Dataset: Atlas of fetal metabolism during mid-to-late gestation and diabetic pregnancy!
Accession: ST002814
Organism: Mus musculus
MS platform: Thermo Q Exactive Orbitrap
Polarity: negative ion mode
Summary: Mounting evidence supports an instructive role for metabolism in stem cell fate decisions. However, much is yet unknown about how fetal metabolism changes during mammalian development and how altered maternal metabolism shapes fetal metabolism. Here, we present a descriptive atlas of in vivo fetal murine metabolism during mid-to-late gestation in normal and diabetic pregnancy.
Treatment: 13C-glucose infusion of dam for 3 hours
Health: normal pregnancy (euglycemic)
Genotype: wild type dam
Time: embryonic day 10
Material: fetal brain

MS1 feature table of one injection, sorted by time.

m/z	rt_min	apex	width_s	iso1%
371.0397	12.64	1.1e4	20	-
485.0245	12.64	1.0e4	27	-
279.0682	12.70	5.6e4	34	-
253.0762	12.70	5.1e4	31	-
174.9536	12.70	4.3e4	206	-
295.0329	12.70	4.0e4	27	-
173.0442	12.70	3.7e4	21	-
173.0780	12.70	2.3e4	24	-
222.0837	12.70	1.7e4	31	-
309.0276	12.70	1.3e4	31	-
407.0478	12.70	1.2e4	27	-
173.0717	12.70	1.1e4	17	-
377.0369	12.70	1.1e4	27	-
262.0767	12.70	1.0e4	24	-
369.0576	12.70	1.0e4	17	-
413.0211	12.70	9.7e3	14	-
182.8984	12.76	8.5e4	24	-
184.8937	12.76	3.2e4	201	-
173.0424	12.76	3.0e4	34	-
173.0808	12.76	2.4e4	27	-
173.1291	12.76	2.1e4	17	-
173.1095	12.76	2.1e4	27	-
233.9235	12.76	1.1e4	260	-
164.9827	12.76	1.1e4	107	-
152.0704	12.76	1.1e4	214	-
329.0709	12.76	9.6e3	20	-
182.9382	12.82	5.3e4	30	-
197.9569	12.82	2.3e4	144	-
198.9532	12.87	8.9e4	155	-
182.9303	12.87	3.5e4	59	-
94.9761	12.87	1.0e4	210	-
182.0086	12.93	1.6e4	21	-
225.0032	12.99	6.5e4	21	-
183.0267	12.99	5.8e4	21	-
307.0786	12.99	1.3e4	24	-
187.1190	13.04	2.5e5	24	9
196.9750	13.04	5.4e4	21	-
209.1009	13.04	3.3e4	27	-
285.0965	13.04	1.2e4	20	-
160.9684	13.04	1.0e4	112	-
276.9314	13.10	4.9e4	169	-
220.9354	13.10	4.3e4	166	-
112.9360	13.10	4.0e4	27	-
275.9346	13.10	1.4e4	166	-
260.9284	13.10	1.2e4	130	-
75.9932	13.10	1.2e4	309	-
209.0083	13.16	3.3e4	20	-
182.9981	13.16	2.1e4	59	-
317.8734	13.16	2.0e4	24	-
184.9514	13.16	1.9e4	53	-
76.9900	13.16	1.6e4	322	-
238.8880	13.16	1.2e4	41	-
358.8793	13.16	1.1e4	74	-
316.9108	13.16	1.1e4	120	-
238.9098	13.16	1.1e4	123	-
199.9528	13.16	1.0e4	135	-
182.8966	13.21	7.6e4	31	-
94.9692	13.21	1.5e4	56	-
219.9391	13.21	1.3e4	140	-
182.9268	13.21	1.2e4	32	-
182.9360	13.27	8.2e4	45	-
258.9205	13.27	5.3e4	165	-
298.9129	13.27	4.9e4	151	-
449.1040	13.27	2.5e4	17	-
174.9169	13.27	1.5e4	214	-
277.9307	13.27	1.1e4	63	-
307.9947	13.27	1.1e4	183	-
260.8917	13.27	1.0e4	134	-
216.9148	13.27	9.5e3	175	-
176.9410	13.33	5.6e4	200	14
184.8955	13.33	2.0e4	35	-
184.9368	13.33	1.8e4	59	-
325.1836	13.33	1.7e4	390	-
182.8985	13.39	6.7e4	31	-
192.9186	13.39	3.7e4	193	-
257.9241	13.39	1.5e4	165	-
117.0394	13.39	1.3e4	316	-
214.9386	13.39	1.2e4	172	-
236.9207	13.51	1.3e4	183	-
225.0033	13.57	2.0e5	21	9
311.1682	13.57	2.5e4	466	-
320.8952	13.57	2.0e4	112	-
297.9166	13.57	1.4e4	105	-
258.8912	13.69	2.0e4	200	-
310.9016	13.69	1.3e4	140	-
241.9935	13.69	1.1e4	14	-
152.9699	13.80	1.5e4	182	-
260.8732	13.87	1.4e5	29	-
118.9409	13.87	6.7e4	29	-
282.8551	13.87	3.7e4	29	-
300.8529	13.87	2.2e4	25	-
378.8424	13.87	1.5e4	18	-
322.8475	13.87	1.3e4	25	-
138.9309	13.87	1.3e4	25	-
240.8952	13.87	1.3e4	18	-
280.8599	13.87	1.2e4	25	-
276.8470	13.87	1.1e4	25	-
294.8487	13.87	1.0e4	18	-
182.9907	13.92	6.7e4	147	-
358.8496	13.92	2.2e4	25	-
278.8710	13.92	1.4e4	25	-
380.8316	13.92	1.4e4	32	-
252.9985	13.98	4.2e4	32	-
484.8785	13.98	1.2e4	71	-
83.9928	13.98	1.2e4	230	-
358.8373	14.04	2.9e4	43	-
380.8190	14.04	2.3e4	36	-
158.9241	14.10	1.2e5	28	-
340.8390	14.10	1.0e5	29	-
182.8964	14.10	7.5e4	53	-
182.9931	14.10	3.6e4	25	-
244.9754	14.10	2.0e4	18	-
218.8977	14.10	1.4e4	29	-
438.8161	14.10	1.3e4	25	-
186.9033	14.10	1.2e4	25	-
320.8613	14.10	1.2e4	25	-
360.8258	14.10	1.1e4	25	-
277.9307	14.10	9.5e3	32	-
225.0033	14.16	1.5e5	21	10
178.9142	14.16	3.2e4	25	-
362.8213	14.16	2.7e4	29	-
438.8027	14.16	1.1e4	21	-
229.8886	14.16	1.1e4	21	-
416.8328	14.22	1.6e4	152	-
94.9823	14.28	1.1e4	187	-
94.9916	14.34	2.7e5	99	-
123.9451	14.34	2.6e4	25	-
194.9392	14.40	2.7e4	193	-
182.9987	14.40	2.0e4	67	-
408.8896	14.40	1.4e4	179	-
330.9129	14.46	1.5e4	193	-
168.9476	14.46	1.3e4	182	-
210.9168	14.51	1.2e4	151	-
134.9806	14.58	1.0e4	145	-
206.0458	14.63	6.3e4	210	-
430.8727	14.63	1.5e4	159	-
235.9529	14.69	6.8e4	92	-
198.9078	14.69	1.3e4	25	-
420.8057	14.69	1.2e4	21	-
398.8235	14.75	6.0e4	25	-
182.9302	14.75	4.5e4	35	-
268.0707	14.75	3.0e4	186	-
209.8923	14.75	2.3e4	25	-
313.9304	14.75	1.4e4	85	-
234.9255	14.75	1.3e4	193	-
215.0464	14.75	1.1e4	193	-
132.9830	14.81	3.2e4	182	-
305.9938	14.81	1.3e4	169	-
268.9935	14.81	9.6e3	32	-
438.8033	14.81	9.4e3	25	-
406.9015	14.87	9.4e4	127	-
240.9983	14.93	2.2e4	18	-
188.9535	14.93	2.0e4	172	-
133.0170	14.93	1.6e4	380	-
388.8910	14.93	1.1e4	148	-
183.0303	14.99	7.5e4	28	-
182.8986	14.99	7.2e4	21	-
148.9606	14.99	3.6e4	176	-
372.8756	14.99	2.1e4	116	-
330.9213	14.99	1.7e4	120	-
150.9368	14.99	1.6e4	183	-
242.9133	14.99	1.3e4	193	-
74.9924	15.05	7.9e4	323	-
329.9239	15.05	2.5e4	116	-
184.9515	15.05	1.8e4	39	-
184.9370	15.05	1.7e4	81	-
182.9961	15.10	1.9e4	21	-
272.9161	15.10	1.5e4	95	-
316.8814	15.10	1.1e4	102	-
143.0112	15.10	9.5e3	282	-
250.0361	15.16	5.8e4	207	-
154.9585	15.16	4.4e4	155	-
407.9010	15.16	2.1e4	120	-
152.9823	15.16	2.0e4	102	-
156.9384	15.16	1.4e4	186	-
156.9476	15.16	1.3e4	166	-
198.9485	15.16	1.3e4	102	-
256.9154	15.16	1.2e4	106	-
232.9363	15.16	1.0e4	116	-
478.7901	15.16	9.7e3	21	-
328.9244	15.22	1.7e5	134	-
95.0036	15.22	1.7e4	126	-
174.9402	15.22	1.3e4	169	-
270.8925	15.22	1.2e4	84	-
350.8938	15.22	1.2e4	110	-
232.9489	15.22	1.0e4	91	-
250.9472	15.28	2.1e5	149	-
314.8855	15.28	8.2e4	123	-
134.9597	15.28	5.6e4	230	-
251.9467	15.28	2.2e4	127	-
114.9503	15.28	2.0e4	250	-
238.9480	15.28	2.0e4	116	-
165.9421	15.28	1.6e4	200	-
297.1523	15.28	1.3e4	319	-
348.8605	15.28	1.1e4	109	-
388.8530	15.28	1.1e4	134	-
436.8255	15.28	1.0e4	49	-
174.9733	15.28	9.8e3	166	-
140.9643	15.33	1.5e5	204	13
332.8957	15.33	3.4e4	109	-
212.9496	15.33	2.1e4	102	-
172.9161	15.33	1.9e4	190	-
154.9710	15.33	1.7e4	99	-
190.9179	15.33	1.5e4	183	-
276.9254	15.33	1.1e4	71	-
394.8589	15.33	9.8e3	81	-
90.9700	15.39	1.9e5	407	-
172.9692	15.39	1.8e5	155	-
392.8627	15.39	2.8e4	99	-
158.9748	15.39	2.6e4	203	-
414.8442	15.39	2.0e4	113	-
256.8900	15.39	1.6e4	155	-
79.9556	15.39	1.2e4	210	-
292.9159	15.39	1.1e4	95	-
142.0860	15.39	1.0e4	233	-
214.9329	15.45	1.9e4	176	-
255.9181	15.45	1.3e4	84	-
182.9813	15.45	1.2e4	31	-
280.9047	15.51	2.7e4	186	-
252.9433	15.51	2.3e4	120	-
142.9618	15.51	2.1e4	196	-
172.9754	15.51	2.0e4	190	-
192.9748	15.51	1.4e4	77	-
290.0164	15.51	1.3e4	193	-
94.9555	15.51	1.1e4	38	-
316.0441	15.51	9.4e3	109	-
156.9419	15.57	1.8e5	200	-
234.9318	15.57	1.9e4	186	-
254.9186	15.63	1.3e5	127	-
336.8674	15.63	2.8e4	120	-
238.8909	15.63	1.5e4	35	-
282.9056	15.69	1.4e4	180	-
280.8726	15.69	1.3e4	102	-
180.9571	15.74	1.3e5	180	-
194.9513	15.74	9.8e4	112	-
354.8780	15.74	4.9e4	98	-
276.9009	15.74	2.3e4	70	-
315.8849	15.74	1.5e4	109	-
94.9690	15.74	1.5e4	116	-
240.8891	15.74	1.4e4	112	-
260.9287	15.74	1.1e4	28	-
254.9309	15.74	1.1e4	74	-
182.9964	15.81	2.6e4	55	-
356.8664	15.81	1.3e4	56	-
167.9431	15.81	1.0e4	203	-
222.9143	15.86	1.3e5	112	-
376.8597	15.86	3.7e4	59	-
288.8947	15.86	2.6e4	91	-
272.0183	15.86	2.2e4	183	-
189.9576	15.86	2.1e4	109	-
386.8468	15.86	1.3e4	28	-
156.9507	15.86	1.3e4	56	-
280.8816	15.86	1.2e4	39	-
231.9144	15.86	1.2e4	73	-
294.9110	15.92	3.6e4	59	-
200.9407	15.92	1.6e4	137	-
72.9683	15.92	1.6e4	326	-
181.9577	15.92	1.5e4	112	-
320.8902	15.92	1.4e4	66	-
304.8601	15.92	1.1e4	56	-
299.8873	15.92	1.0e4	21	-
224.9149	15.98	8.2e4	52	-
234.9441	15.98	3.8e4	42	-
290.0287	15.98	3.5e4	136	-
306.8968	15.98	3.1e4	59	-
206.9365	15.98	2.6e4	91	-
342.8721	15.98	1.9e4	32	-
300.9030	15.98	1.8e4	204	-
332.8727	15.98	1.5e4	25	-
346.8762	15.98	1.4e4	84	-
323.8734	15.98	1.3e4	21	-
227.9151	15.98	1.3e4	42	-
258.9473	15.98	1.1e4	52	-
304.9195	15.98	1.0e4	77	-
346.8440	15.98	1.0e4	32	-
206.9104	15.98	9.5e3	46	-
246.9292	16.04	1.4e5	52	12
244.9052	16.04	9.5e4	35	-
310.8770	16.04	8.3e4	28	-
182.9912	16.04	8.1e4	37	-
312.0106	16.04	5.0e4	46	-
262.9072	16.04	5.0e4	46	-
288.8862	16.04	3.3e4	45	-
300.9160	16.04	2.9e4	28	-
448.8355	16.04	2.4e4	18	-
260.9229	16.04	2.1e4	46	-
316.8926	16.04	1.9e4	35	-
224.9470	16.04	1.5e4	162	-
355.8774	16.04	1.2e4	77	-
94.9824	16.04	1.1e4	32	-
356.0001	16.04	9.4e3	39	-
312.9012	16.09	8.2e4	35	25
328.8782	16.09	8.1e4	31	-
264.9078	16.09	6.8e4	28	-
370.8717	16.09	5.9e4	17	-
394.8494	16.09	5.8e4	24	-
418.8653	16.09	5.0e4	13	-
434.8418	16.09	5.0e4	20	-
352.8934	16.09	4.6e4	45	-
368.8676	16.09	3.3e4	10	-
377.9821	16.09	3.2e4	41	-
426.8542	16.09	2.6e4	18	-
286.9220	16.09	2.3e4	25	-
335.8820	16.09	2.3e4	14	-
460.8418	16.09	1.6e4	39	-
336.8878	16.15	9.9e4	13	-
344.8761	16.15	9.5e4	13	-
356.8841	16.15	9.3e4	17	-
303.9018	16.15	9.2e4	13	-
291.8947	16.15	8.9e4	13	-
397.8581	16.15	8.2e4	17	-
364.8718	16.15	7.4e4	13	-
389.8691	16.15	6.9e4	13	-
450.8408	16.15	6.6e4	14	-
417.8546	16.15	6.3e4	13	-
311.8902	16.15	6.1e4	17	-
283.9059	16.15	4.4e4	10	-
436.8437	16.15	4.3e4	17	-
355.8711	16.15	4.2e4	13	-
456.8331	16.15	3.7e4	17	-
239.9288	16.15	3.6e4	13	-
500.8126	16.15	3.3e4	13	-
184.8927	16.15	2.8e4	45	-
184.9883	16.15	2.6e4	27	-
522.8041	16.15	2.6e4	17	-
304.9005	16.15	2.5e4	13	-
304.4028	16.15	1.6e4	13	-
409.8659	16.21	7.4e4	23	-
515.8295	16.21	7.0e4	14	-
462.8482	16.21	7.0e4	14	-
182.9563	16.21	6.2e4	41	-
373.8844	16.21	6.0e4	14	-
548.8151	16.21	5.0e4	14	-
523.8184	16.21	4.7e4	14	-
375.8679	16.21	3.8e4	17	-
538.8201	16.21	3.7e4	14	-
478.8564	16.21	3.2e4	13	-
482.8263	16.21	2.5e4	24	-
160.9482	16.21	2.4e4	203	-
432.8568	16.21	2.2e4	13	-
101.9794	16.26	2.7e4	14	-
182.9554	16.32	7.6e4	107	-
184.9333	16.32	3.2e4	38	-
844.7210	16.37	1.5e5	33	-
134.9841	16.37	1.4e5	52	-
767.4127	16.37	1.2e5	33	-
983.6681	16.37	8.4e4	26	-
182.9715	16.37	8.1e4	363	-
769.7683	16.37	5.5e4	13	-
102.0368	16.37	5.1e4	579	-
754.0801	16.43	1.9e5	26	-
683.4374	16.43	1.4e5	33	-
877.7044	16.43	1.3e5	29	-
860.0435	16.43	1.1e5	23	-
178.9741	16.43	7.0e4	23	-
182.8989	16.43	6.9e4	26	-
228.9567	16.48	2.2e5	36	-
166.9786	16.48	2.2e5	16	-
122.9464	16.48	1.5e5	36	-
122.9581	16.48	1.5e5	42	-
332.9000	16.48	1.3e5	32	-
100.9695	16.48	1.1e5	23	-
182.9345	16.48	9.7e4	46	-
855.7239	16.48	6.8e4	23	-
200.9562	16.54	2.7e5	43	-
167.0129	16.54	2.6e5	36	-
164.9768	16.54	2.5e5	32	-
462.8669	16.54	2.5e5	22	-
166.9339	16.54	2.2e5	39	-
150.9611	16.54	2.2e5	32	-
294.8443	16.54	2.1e5	22	-
266.9285	16.54	2.1e5	36	-
185.0335	16.54	2.0e5	32	-
122.9830	16.54	2.0e5	20	-
207.0279	16.54	1.9e5	32	-
163.0137	16.54	1.9e5	32	-
91.2424	16.54	1.9e5	36	-
568.8311	16.54	1.8e5	26	-
141.0205	16.54	1.8e5	26	-
334.8251	16.54	1.6e5	19	-
789.4013	16.54	1.5e5	29	-
897.7031	16.54	1.5e5	29	-
140.9574	16.54	1.5e5	32	-
134.9716	16.54	1.5e5	32	-
749.7590	16.54	1.4e5	23	-
84.9893	16.54	1.4e5	32	-
168.9718	16.54	1.3e5	36	-
271.9372	16.54	1.2e5	26	-
416.8979	16.54	1.2e5	23	-
760.7499	16.54	1.1e5	29	-
183.0282	16.54	1.0e5	126	-
165.0132	16.54	1.0e5	32	-
145.0204	16.54	9.5e4	36	-
313.0612	16.54	7.7e4	16	-
228.9070	16.54	7.5e4	32	-
144.9543	16.54	5.6e4	36	-
180.9596	16.59	2.7e5	16	-
802.7392	16.59	2.5e5	32	-
188.9266	16.59	2.5e5	29	-
489.8520	16.59	2.4e5	19	-
